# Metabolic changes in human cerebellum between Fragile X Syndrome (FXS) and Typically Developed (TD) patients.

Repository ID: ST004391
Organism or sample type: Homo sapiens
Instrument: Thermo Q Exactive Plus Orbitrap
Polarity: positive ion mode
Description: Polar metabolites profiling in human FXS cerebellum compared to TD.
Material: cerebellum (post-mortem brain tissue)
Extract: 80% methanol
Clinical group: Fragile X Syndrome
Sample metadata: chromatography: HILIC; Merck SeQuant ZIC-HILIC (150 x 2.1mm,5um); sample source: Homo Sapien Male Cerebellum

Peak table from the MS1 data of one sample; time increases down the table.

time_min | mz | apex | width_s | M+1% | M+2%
8.29 | 349.992 | 7.3e4 | 13 | - | -
8.29 | 445.165 | 6.9e4 | 15 | - | -
8.29 | 204.098 | 4.9e4 | 9 | - | -
8.29 | 330.006 | 4.8e4 | 10 | - | -
8.29 | 186.185 | 4.6e4 | 9 | - | -
8.29 | 293.145 | 3.8e4 | 6 | - | -
8.29 | 266.013 | 2.6e4 | 17 | - | -
8.29 | 297.242 | 2.6e4 | 12 | - | -
8.31 | 244.166 | 1.2e5 | 13 | - | -
8.31 | 200.033 | 1.2e5 | 13 | - | -
8.31 | 111.021 | 1.1e5 | 48 | - | -
8.31 | 328.011 | 1.0e5 | 13 | - | -
8.31 | 130.057 | 8.8e4 | 13 | - | -
8.31 | 167.049 | 6.5e4 | 9 | - | -
8.31 | 139.050 | 6.2e4 | 15 | - | -
8.31 | 245.020 | 5.5e4 | 13 | - | -
8.31 | 284.011 | 5.2e4 | 6 | - | -
8.31 | 315.127 | 5.0e4 | 10 | - | -
8.31 | 158.165 | 3.9e4 | 52 | - | -
8.31 | 461.139 | 3.9e4 | 19 | - | -
8.31 | 210.197 | 3.8e4 | 41 | - | -
8.31 | 130.098 | 3.8e4 | 12 | - | -
8.31 | 105.045 | 3.4e4 | 151 | - | -
8.31 | 173.092 | 3.1e4 | 7 | - | -
8.31 | 163.978 | 2.8e4 | 9 | - | -
8.31 | 128.082 | 2.8e4 | 13 | - | -
8.31 | 159.157 | 2.2e4 | 19 | - | -
8.34 | 251.054 | 1.0e5 | 19 | - | -
8.34 | 263.995 | 9.9e4 | 12 | - | -
8.34 | 190.119 | 6.9e4 | 15 | - | -
8.34 | 130.065 | 6.4e4 | 13 | - | -
8.34 | 220.082 | 5.8e4 | 15 | - | -
8.34 | 147.060 | 5.0e4 | 13 | - | -
8.34 | 265.990 | 4.9e4 | 13 | - | -
8.34 | 124.087 | 4.5e4 | 10 | - | -
8.34 | 230.007 | 4.3e4 | 13 | - | -
8.34 | 171.100 | 3.5e4 | 9 | - | -
8.34 | 158.992 | 3.1e4 | 31 | - | -
8.34 | 351.988 | 2.6e4 | 7 | - | -
8.34 | 533.387 | 2.4e4 | 23 | - | -
